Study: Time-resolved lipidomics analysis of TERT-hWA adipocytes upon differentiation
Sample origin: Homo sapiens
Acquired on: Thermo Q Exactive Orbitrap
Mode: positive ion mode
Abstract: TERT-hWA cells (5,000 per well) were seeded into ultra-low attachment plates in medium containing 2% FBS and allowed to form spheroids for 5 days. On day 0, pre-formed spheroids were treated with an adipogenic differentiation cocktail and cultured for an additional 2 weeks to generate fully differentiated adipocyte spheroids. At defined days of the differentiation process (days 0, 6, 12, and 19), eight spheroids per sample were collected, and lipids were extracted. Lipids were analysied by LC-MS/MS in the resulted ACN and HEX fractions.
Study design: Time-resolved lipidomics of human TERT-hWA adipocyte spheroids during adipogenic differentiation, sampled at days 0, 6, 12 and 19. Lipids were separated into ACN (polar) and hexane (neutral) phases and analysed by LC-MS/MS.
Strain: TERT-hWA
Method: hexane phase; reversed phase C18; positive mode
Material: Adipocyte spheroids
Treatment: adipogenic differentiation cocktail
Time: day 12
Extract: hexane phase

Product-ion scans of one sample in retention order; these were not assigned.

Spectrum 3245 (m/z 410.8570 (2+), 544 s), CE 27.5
369.1265 (190), 327.0781 (335), 226.9518 (133), 216.9230 (940), 206.8945 (256), 164.9211 (63), 158.9643 (247), 141.0549 (94), 138.1658 (45), 113.0601 (55), 97.0092 (65), 97.0062 (88), 90.9773 (471), 80.9486 (999), 66.4169 (93), 66.4154 (289), 66.4129 (74), 62.9826 (62)

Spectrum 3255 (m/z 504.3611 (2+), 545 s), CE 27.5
519.3585 (90), 463.2975 (138), 459.3029 (154), 407.2360 (193), 403.2401 (474), 347.1777 (686), 300.8958 (718), 232.9082 (625), 232.8970 (202), 226.9499 (73), 164.9211 (194), 151.0968 (999), 133.0861 (136), 128.9538 (97), 106.9507 (91), 97.0083 (136), 96.9222 (299), 89.0603 (273)

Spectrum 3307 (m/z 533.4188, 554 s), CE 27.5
533.4198 (999), 352.8731 (82), 310.9425 (79), 299.8154 (63), 285.0331 (75), 283.2258 (74), 137.0547 (69), 130.0118 (60), 128.9539 (124), 97.0069 (427), 87.9099 (62), 74.0973 (80), 68.9245 (68)

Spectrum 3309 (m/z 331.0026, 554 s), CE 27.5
215.0840 (51), 176.9898 (87), 174.9925 (34), 159.0421 (255), 98.9848 (999), 97.0077 (60), 80.9486 (99), 57.0708 (31)

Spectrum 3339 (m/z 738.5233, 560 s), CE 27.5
647.4235 (999), 591.3608 (145), 535.2977 (55), 479.2360 (34), 71.9360 (40)

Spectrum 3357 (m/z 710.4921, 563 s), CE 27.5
683.7598 (39), 647.4231 (999), 647.3691 (56), 591.3612 (235), 535.2990 (61), 226.9530 (36), 128.9536 (46), 97.0075 (108), 71.9357 (49)

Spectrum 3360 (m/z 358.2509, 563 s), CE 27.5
275.1408 (141), 232.9074 (165), 222.8799 (505), 215.0837 (483), 209.0811 (129), 205.0872 (123), 164.9208 (916), 158.8119 (86), 149.0234 (451), 143.8856 (91), 97.0079 (306), 96.9224 (251), 91.0549 (999), 90.9771 (121), 67.9688 (99)

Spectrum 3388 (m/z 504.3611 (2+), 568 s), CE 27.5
723.7925 (113), 463.2989 (192), 459.3029 (260), 407.2348 (143), 403.2408 (334), 347.1780 (979), 300.8958 (946), 300.0628 (361), 299.0630 (299), 242.9260 (134), 232.9084 (999), 232.8971 (340), 209.1030 (139), 167.0557 (262), 164.9207 (240), 151.0969 (298), 97.0068 (514), 96.9224 (273)

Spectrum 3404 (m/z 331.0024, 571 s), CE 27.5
215.0839 (46), 176.9892 (110), 174.9927 (79), 159.0419 (247), 98.9847 (999), 97.0060 (53), 80.9486 (105), 65.8950 (245)

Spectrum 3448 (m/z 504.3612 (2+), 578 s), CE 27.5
842.4390 (122), 647.5251 (127), 617.3271 (128), 463.2980 (250), 407.2350 (289), 403.2409 (376), 368.8814 (148), 347.1775 (852), 345.9762 (190), 300.8958 (956), 300.0628 (181), 299.0630 (151), 232.9081 (999), 232.8970 (235), 167.0558 (199), 164.9208 (196), 97.0065 (274), 96.9223 (299)

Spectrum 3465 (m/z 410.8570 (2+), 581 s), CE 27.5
821.3753 (53), 711.3828 (51), 579.2141 (54), 369.1249 (211), 343.1320 (58), 327.0788 (374), 226.9520 (121), 216.9231 (880), 206.8943 (190), 164.9209 (68), 158.9644 (298), 151.6772 (52), 148.9356 (50), 97.0076 (260), 90.9773 (424), 80.9486 (999), 65.6692 (396), 65.6672 (332)

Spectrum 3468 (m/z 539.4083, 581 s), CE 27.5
539.4077 (999), 527.8625 (44), 408.2848 (48), 357.2021 (44), 326.9775 (39), 302.0600 (96), 301.0584 (122), 300.0621 (127), 299.0622 (91), 282.2923 (42), 216.9224 (43), 196.0754 (38), 168.0552 (46), 167.0560 (86), 127.9865 (37), 97.0087 (113), 91.0580 (37), 59.9341 (36)

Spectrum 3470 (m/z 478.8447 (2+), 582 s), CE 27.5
957.3652 (46), 887.4456 (52), 773.0947 (46), 762.1146 (48), 325.1797 (123), 226.9518 (344), 216.9230 (999), 206.8943 (141), 158.9645 (304), 149.0240 (48), 102.1284 (49), 97.0095 (71), 97.0062 (86), 90.9773 (280), 88.1128 (318), 88.0761 (53), 85.1019 (48), 80.9485 (362)

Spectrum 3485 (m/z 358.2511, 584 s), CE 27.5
327.0760 (106), 275.1416 (216), 232.9089 (133), 222.8797 (476), 221.0005 (82), 215.0835 (601), 184.0251 (93), 173.2191 (90), 164.9209 (999), 159.0207 (151), 149.0237 (482), 97.0074 (326), 91.0550 (901), 90.9773 (117), 56.9644 (90), 53.9133 (96)

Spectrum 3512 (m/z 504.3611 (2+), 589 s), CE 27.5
950.5479 (97), 906.6330 (97), 555.8320 (100), 476.0940 (97), 463.2982 (128), 459.3022 (187), 407.2351 (238), 403.2398 (343), 368.8831 (99), 347.1779 (748), 300.8960 (895), 300.0622 (100), 232.9083 (999), 232.8971 (291), 174.9383 (111), 164.9207 (235), 97.0068 (216), 96.9222 (264)

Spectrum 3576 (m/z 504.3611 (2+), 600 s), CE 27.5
881.3458 (94), 845.8977 (94), 463.2982 (188), 459.3027 (104), 407.2340 (154), 403.2404 (521), 347.1774 (767), 300.8957 (998), 291.1144 (131), 242.9260 (156), 232.9084 (999), 232.8970 (290), 219.8037 (86), 199.4521 (87), 164.9207 (253), 151.0969 (118), 97.0083 (232), 96.9223 (194)

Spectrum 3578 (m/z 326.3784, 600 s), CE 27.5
326.3785 (999), 235.0503 (18), 174.9924 (90), 159.0420 (134), 117.0914 (18), 116.9953 (23), 98.9847 (579), 97.0062 (34), 88.0764 (20), 59.0500 (27)

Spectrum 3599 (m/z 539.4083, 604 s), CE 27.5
539.4081 (999), 397.0749 (42), 322.0431 (36), 308.0398 (36), 300.0621 (76), 229.8380 (54), 224.8414 (34), 209.1651 (35), 167.8391 (44), 158.9642 (47), 99.8790 (33), 97.0084 (188), 97.0050 (68), 59.9341 (49)

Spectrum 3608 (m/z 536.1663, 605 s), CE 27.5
415.0374 (129), 405.0351 (81), 359.1189 (78), 359.0298 (166), 344.9771 (180), 341.1093 (147), 299.0623 (999), 281.0509 (116), 239.0950 (143), 223.0645 (57), 216.9235 (72), 209.1029 (158), 206.8939 (49), 167.0559 (402), 149.0453 (91), 128.9538 (89), 97.0076 (123), 91.0579 (164)

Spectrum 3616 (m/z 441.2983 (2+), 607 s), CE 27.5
441.2983 (999), 334.7283 (47), 315.1568 (78), 220.9354 (44), 216.1233 (56), 158.9642 (61), 123.1173 (49), 102.0919 (104), 97.0079 (89), 90.9772 (137), 89.0602 (52), 66.4240 (48), 66.4225 (73), 66.4211 (89), 66.4196 (40), 66.4176 (43), 66.4159 (68), 66.4137 (162)

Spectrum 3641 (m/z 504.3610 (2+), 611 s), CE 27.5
564.3792 (110), 545.4582 (118), 463.2970 (224), 459.3040 (180), 407.2364 (114), 403.2408 (743), 347.1773 (851), 300.8958 (999), 232.9082 (968), 232.8970 (264), 164.9201 (171), 151.0969 (253), 132.1932 (110), 106.9512 (146), 98.3921 (116), 97.0061 (422), 96.9223 (303), 89.0603 (174)

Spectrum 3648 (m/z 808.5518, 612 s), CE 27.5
773.5118 (104), 717.4514 (149), 679.4022 (80), 661.3900 (116), 570.3719 (73), 559.3808 (338), 541.3689 (999), 485.3057 (101), 461.3054 (822), 449.2339 (68), 400.8291 (68), 342.8672 (73), 264.9291 (69), 233.1539 (836), 226.9518 (220), 216.9232 (366), 97.0066 (151), 90.9772 (109)

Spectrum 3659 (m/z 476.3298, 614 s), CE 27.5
463.2974 (117), 444.8581 (45), 407.2355 (321), 403.2402 (331), 390.9301 (42), 378.1876 (40), 368.3276 (49), 347.1776 (999), 291.1151 (217), 235.0512 (46), 202.7620 (41), 158.9645 (49), 157.0125 (44), 146.0023 (46), 133.0863 (64), 97.0063 (212), 90.9772 (46), 60.0613 (41)

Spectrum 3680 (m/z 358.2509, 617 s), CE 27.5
331.2038 (92), 329.6744 (95), 305.0916 (102), 275.1417 (220), 222.8797 (327), 220.1093 (91), 215.0837 (522), 209.0809 (124), 191.9679 (89), 164.9207 (530), 159.0210 (179), 149.0237 (430), 97.0066 (265), 96.9224 (124), 91.0548 (999), 90.9773 (127), 84.1201 (80)

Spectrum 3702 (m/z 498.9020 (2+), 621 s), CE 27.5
226.9518 (999), 158.9643 (591), 97.0075 (35), 90.9772 (298)

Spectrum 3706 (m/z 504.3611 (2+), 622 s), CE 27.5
795.1409 (108), 459.3028 (134), 407.2337 (166), 403.2404 (425), 347.1773 (730), 327.8287 (116), 300.8958 (883), 242.9256 (148), 232.9084 (999), 232.8970 (287), 195.7796 (108), 164.9204 (227), 151.0968 (756), 106.9511 (151), 97.0078 (295), 96.9224 (372), 89.9430 (110), 89.0603 (222)

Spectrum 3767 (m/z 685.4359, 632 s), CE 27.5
685.5592 (7), 685.5349 (6), 685.4370 (999), 685.3139 (7)

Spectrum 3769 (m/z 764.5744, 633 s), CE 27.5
102.1283 (999), 60.0817 (49)

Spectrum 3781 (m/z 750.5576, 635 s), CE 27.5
88.1127 (999), 88.0764 (33)

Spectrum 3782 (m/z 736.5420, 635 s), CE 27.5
74.0972 (999)

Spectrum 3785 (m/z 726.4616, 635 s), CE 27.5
685.4366 (999), 97.0080 (52)

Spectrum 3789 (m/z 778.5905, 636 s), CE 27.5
116.1439 (999), 115.1236 (37), 74.0972 (77)

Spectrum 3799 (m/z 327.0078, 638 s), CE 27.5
309.0675 (42), 293.0949 (38), 251.0472 (204), 233.0366 (494), 229.1015 (161), 228.0936 (99), 174.9926 (177), 171.0808 (73), 159.0420 (253), 153.0701 (308), 152.0620 (43), 98.9848 (999), 97.0084 (57)

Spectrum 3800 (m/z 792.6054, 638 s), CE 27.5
130.1594 (999), 88.1128 (36)

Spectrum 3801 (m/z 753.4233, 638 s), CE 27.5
685.4366 (999), 184.0736 (39), 90.0920 (34), 89.1161 (61), 88.1127 (164), 72.0815 (31)

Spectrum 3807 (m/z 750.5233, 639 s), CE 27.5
88.1127 (999), 88.0764 (31)

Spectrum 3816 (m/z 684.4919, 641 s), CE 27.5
667.4647 (242), 615.3984 (127), 611.4038 (648), 610.4020 (220), 555.3410 (736), 554.3381 (721), 553.3361 (156), 499.2795 (623), 498.2762 (999), 497.2735 (545), 496.2709 (169), 226.9518 (417), 218.9200 (425), 216.9231 (500), 158.9648 (142), 97.0086 (234), 97.0056 (184), 90.9770 (143)

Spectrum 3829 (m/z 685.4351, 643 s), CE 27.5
685.4371 (999), 97.0078 (6)

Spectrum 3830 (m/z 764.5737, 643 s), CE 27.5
102.1283 (999), 60.0816 (49)

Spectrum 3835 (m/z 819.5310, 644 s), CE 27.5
685.4367 (999), 157.0839 (623), 97.0061 (47)

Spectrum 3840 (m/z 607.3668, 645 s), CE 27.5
555.3243 (125), 551.3293 (139), 499.2616 (41), 495.2669 (999), 439.2041 (439), 383.1412 (113), 57.0705 (32), 55.0294 (61)

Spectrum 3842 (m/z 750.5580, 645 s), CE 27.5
88.1127 (999), 88.0764 (31)

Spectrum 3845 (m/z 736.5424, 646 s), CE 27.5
74.0972 (999)

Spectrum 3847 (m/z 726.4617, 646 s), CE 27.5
685.4368 (999), 97.0074 (72)

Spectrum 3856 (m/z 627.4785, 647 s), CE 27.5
627.4780 (999), 515.3523 (176), 497.3403 (31), 471.3722 (33), 459.2898 (313), 456.1100 (41), 443.2595 (38), 441.2787 (37), 403.2280 (122), 381.3406 (30), 365.2491 (69), 309.1854 (151), 253.1229 (121), 235.1693 (32), 226.9518 (31), 197.0605 (39), 97.0069 (79), 57.0707 (100)

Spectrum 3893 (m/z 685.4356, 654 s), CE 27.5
685.5596 (7), 685.5348 (6), 685.4370 (999), 685.3144 (7)

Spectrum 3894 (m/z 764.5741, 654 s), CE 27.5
102.1283 (999), 60.0817 (48)

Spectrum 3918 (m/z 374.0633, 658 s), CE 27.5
217.9069 (357), 174.9926 (452), 115.0407 (416), 98.9847 (999), 97.0076 (977), 96.8629 (397), 94.9821 (344), 94.0490 (325), 93.9309 (320), 77.9038 (318), 71.0559 (341)

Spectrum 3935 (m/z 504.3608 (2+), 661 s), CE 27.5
946.8262 (111), 463.2976 (135), 459.3015 (108), 403.2407 (416), 375.9297 (100), 347.1777 (639), 325.4989 (100), 300.8961 (891), 242.9256 (132), 232.9083 (999), 232.8970 (275), 166.5117 (95), 164.9208 (164), 151.0969 (99), 133.0861 (99), 97.0085 (198), 97.0056 (154), 96.9223 (331)

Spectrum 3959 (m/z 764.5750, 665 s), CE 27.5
102.1283 (999), 60.0816 (56)

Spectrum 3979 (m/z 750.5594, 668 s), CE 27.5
226.9518 (91), 216.9231 (130), 97.0088 (36), 88.1128 (999), 88.0764 (50)

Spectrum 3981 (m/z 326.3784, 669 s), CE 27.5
326.3786 (999), 235.0499 (22), 233.0366 (17), 174.9925 (87), 159.0419 (97), 117.0914 (17), 98.9847 (447), 97.0064 (22), 88.0763 (14), 59.0500 (30)

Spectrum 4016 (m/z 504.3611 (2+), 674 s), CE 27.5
758.3960 (151), 638.7495 (171), 519.4094 (184), 463.2985 (188), 459.3051 (243), 407.2356 (381), 403.2407 (411), 347.1772 (999), 300.8958 (954), 247.8037 (169), 232.9084 (884), 232.8976 (274), 170.3159 (163), 164.9207 (241), 151.0966 (149), 97.0077 (466), 96.9224 (457), 87.7472 (156)

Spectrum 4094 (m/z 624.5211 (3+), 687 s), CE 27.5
547.4744 (88), 519.4422 (309), 409.3314 (36), 381.3006 (286), 362.9271 (41), 353.2690 (999), 352.8981 (264), 284.9110 (63), 239.0952 (31), 237.2217 (81), 226.9518 (999), 216.9231 (739), 209.1906 (59), 198.9570 (67), 158.9644 (210)

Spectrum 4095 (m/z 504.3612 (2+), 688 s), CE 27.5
775.8347 (107), 762.9819 (93), 671.4583 (101), 463.2996 (153), 403.2404 (348), 347.1784 (487), 300.8961 (877), 288.1004 (105), 242.9258 (124), 242.1413 (92), 232.9084 (999), 232.8972 (219), 188.2728 (93), 164.9210 (155), 133.0863 (127), 97.0077 (303), 96.9224 (353), 76.5722 (97)

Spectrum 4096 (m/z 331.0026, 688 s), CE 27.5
215.0836 (35), 176.9897 (127), 174.9926 (71), 159.0421 (224), 159.0208 (34), 100.9889 (32), 98.9848 (999), 97.0057 (35), 80.9486 (90)

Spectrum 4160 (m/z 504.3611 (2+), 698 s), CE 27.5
780.8163 (148), 473.6823 (129), 463.2989 (194), 459.3038 (186), 403.2406 (472), 347.1773 (717), 300.8951 (693), 280.1051 (238), 279.1023 (205), 242.3197 (129), 232.9086 (999), 232.8973 (387), 178.5010 (132), 164.9208 (201), 163.8907 (131), 101.3002 (132), 97.0076 (390), 96.9225 (275)

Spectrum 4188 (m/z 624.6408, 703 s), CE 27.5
353.2695 (45), 282.2799 (46), 226.9519 (331), 216.9233 (279), 158.9644 (126), 97.0068 (57), 90.9772 (68), 88.1128 (999), 80.9487 (47), 66.0062 (111), 66.0042 (37)

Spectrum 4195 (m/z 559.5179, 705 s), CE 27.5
559.6091 (7), 559.5906 (5), 559.5186 (999), 559.4463 (6), 559.4284 (8)

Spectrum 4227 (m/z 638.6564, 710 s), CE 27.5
102.1283 (999), 97.0081 (42), 60.0816 (43)

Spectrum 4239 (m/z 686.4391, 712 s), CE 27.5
686.4400 (510), 431.0876 (234), 421.0842 (242), 419.0869 (198), 361.0261 (981), 360.0291 (494), 359.0289 (909), 357.0676 (321), 355.0704 (290), 299.0621 (236), 285.0101 (209), 241.0917 (203), 239.0953 (540), 225.0433 (422), 167.0557 (378), 133.1046 (294), 91.0580 (999), 73.0475 (301)

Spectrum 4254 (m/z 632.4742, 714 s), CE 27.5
394.3243 (45), 391.2286 (69), 339.2688 (207), 338.2610 (154), 335.1648 (142), 283.2062 (999), 282.1984 (189), 279.1022 (174), 227.1435 (193), 165.0914 (63), 97.0084 (53), 57.0707 (182)

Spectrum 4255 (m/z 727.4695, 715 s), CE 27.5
727.4710 (999), 712.4441 (7), 686.4398 (5), 97.0070 (19)

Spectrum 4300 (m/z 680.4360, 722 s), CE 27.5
663.4517 (37), 611.3889 (57), 607.3918 (185), 555.3245 (52), 551.3298 (427), 512.2477 (999), 511.2444 (376), 495.2672 (529), 456.1850 (212), 455.1815 (162), 439.2047 (73), 97.0061 (42), 57.0707 (39), 56.9164 (40)

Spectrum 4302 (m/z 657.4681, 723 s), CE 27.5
642.1265 (40), 589.4819 (999), 559.6680 (34), 513.1093 (43), 435.9539 (30), 388.2416 (31), 388.2107 (30), 370.1785 (35), 305.2142 (31), 300.8961 (33), 228.7976 (43), 97.0068 (228), 90.9774 (169)

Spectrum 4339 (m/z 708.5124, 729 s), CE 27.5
667.4507 (84), 663.4548 (129), 611.3873 (120), 607.3922 (479), 555.3242 (98), 551.3298 (981), 495.2671 (999), 439.2044 (136), 97.0081 (60), 55.0297 (42)

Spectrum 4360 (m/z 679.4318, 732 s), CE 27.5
511.2441 (999), 511.2055 (32), 455.1816 (292), 399.1181 (48), 97.0085 (34)

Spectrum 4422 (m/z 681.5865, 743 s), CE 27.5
668.4509 (98), 664.4645 (72), 612.3875 (88), 608.3954 (329), 582.7971 (73), 581.0051 (77), 552.3336 (892), 551.3298 (169), 513.2443 (98), 496.2699 (999), 495.2663 (400), 440.2076 (146), 397.7197 (69), 147.9986 (70), 141.1437 (80), 121.8399 (73), 97.0095 (139), 97.0061 (247)

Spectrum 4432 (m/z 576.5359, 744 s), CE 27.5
409.4250 (376), 335.9702 (390), 189.9994 (346), 128.9538 (443), 121.1014 (390), 97.0072 (999), 95.0358 (327), 91.0511 (353), 90.9772 (471)

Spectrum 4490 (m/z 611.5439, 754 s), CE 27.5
611.5446 (999), 416.1290 (41), 357.0681 (27), 356.0708 (100), 355.0709 (115), 345.0691 (27), 300.0641 (27), 299.0629 (38), 286.0110 (40), 285.0107 (57), 240.0957 (41), 239.0955 (69), 167.0558 (26), 133.1048 (35), 97.0082 (60), 91.0580 (91), 67.9495 (48), 67.9474 (29)

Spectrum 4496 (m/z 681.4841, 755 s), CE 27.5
664.4564 (114), 608.3948 (423), 552.3344 (999), 551.3284 (292), 496.2705 (983), 495.2662 (420), 481.8096 (103), 440.2066 (112), 427.9502 (82), 254.8704 (90), 229.0988 (87), 226.9527 (99), 172.8382 (83), 135.0483 (92), 130.8956 (83), 129.0083 (111), 97.0085 (184), 97.0058 (111)

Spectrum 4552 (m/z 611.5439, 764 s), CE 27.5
611.5444 (999), 416.1293 (28), 415.1291 (29), 356.0717 (124), 355.0701 (99), 300.0633 (51), 299.0625 (62), 285.0091 (93), 240.0951 (36), 239.0955 (89), 167.0562 (32), 133.1045 (38), 114.0740 (26), 97.0083 (32), 91.0580 (101), 73.0475 (43), 67.9493 (31), 67.9475 (37)

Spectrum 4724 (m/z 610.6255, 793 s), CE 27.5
565.5679 (189), 418.9972 (40), 415.1279 (71), 355.0703 (217), 327.3375 (598), 310.3108 (862), 309.3268 (411), 299.3062 (643), 299.0622 (100), 285.0097 (71), 282.2797 (999), 281.2956 (475), 239.0956 (121), 167.0557 (60), 133.1047 (47), 97.0072 (36), 91.0580 (137), 73.0476 (43)

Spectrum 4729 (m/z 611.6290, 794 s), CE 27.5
566.5712 (443), 356.0710 (211), 355.0706 (216), 328.3413 (537), 327.3374 (608), 311.3143 (999), 310.3301 (443), 310.3108 (909), 309.3268 (511), 300.3096 (596), 299.3062 (621), 285.0106 (198), 283.2830 (965), 282.2988 (374), 282.2797 (986), 281.2954 (418), 239.0957 (181), 91.0581 (220)
